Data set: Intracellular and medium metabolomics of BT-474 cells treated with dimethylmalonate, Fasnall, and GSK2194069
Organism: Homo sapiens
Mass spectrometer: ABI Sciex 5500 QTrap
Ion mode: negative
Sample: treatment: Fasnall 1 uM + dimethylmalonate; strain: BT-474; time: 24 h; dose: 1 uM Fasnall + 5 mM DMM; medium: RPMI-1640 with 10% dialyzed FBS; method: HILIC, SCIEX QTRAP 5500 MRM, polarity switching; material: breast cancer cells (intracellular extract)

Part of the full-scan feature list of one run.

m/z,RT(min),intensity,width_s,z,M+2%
269.249,0.75,1.2e3,3,-,-
253.217,0.88,1.5e3,6,-,-
143.108,1.49,1.2e5,11,-,-
227.202,1.56,2.2e4,23,-,-
255.230,1.58,4.3e5,15,-,-
253.217,1.58,5.9e4,23,-,-
269.249,1.58,2.1e4,23,-,-
78.960,1.58,2.0e3,6,-,-
78.960,1.60,2.6e3,7,-,-
93.035,1.63,1.9e5,6,-,-
195.045,1.63,1.6e5,7,-,-
78.960,1.63,1.8e3,12,-,-
88.052,1.70,2.8e4,14,-,-
93.035,2.71,4.5e5,7,-,-
195.045,2.71,3.4e5,7,-,-
73.030,2.74,9.7e6,5,-,-
88.052,2.77,3.5e5,7,-,-
78.960,2.77,2.6e3,7,-,-
78.960,2.80,5.2e3,7,-,-
78.960,2.80,5.0e3,10,-,-
71.014,3.07,4.7e5,20,-,-
87.009,3.07,3.0e5,18,-,-
147.045,3.79,1.1e6,19,-,-
78.960,3.84,1.1e3,8,-,-
87.009,4.26,1.4e3,5,-,-
78.960,4.66,1.4e4,9,-,-
408.011,4.66,9.5e3,7,-,-
78.960,4.70,1.6e4,9,-,-
408.011,4.74,1.0e4,11,-,-
408.011,4.90,1.2e3,5,-,-
78.960,4.92,4.8e4,4,-,-
408.011,4.92,1.4e3,6,-,-
78.960,4.96,7.7e4,4,-,-
78.960,4.99,8.3e4,5,-,-
78.960,5.03,8.4e4,7,-,-
408.011,5.08,7.0e2,10,-,-
408.011,5.10,8.1e2,11,-,-
87.009,5.15,3.8e4,22,-,-
78.960,5.15,1.6e4,4,-,-
78.960,5.30,2.5e3,6,-,-
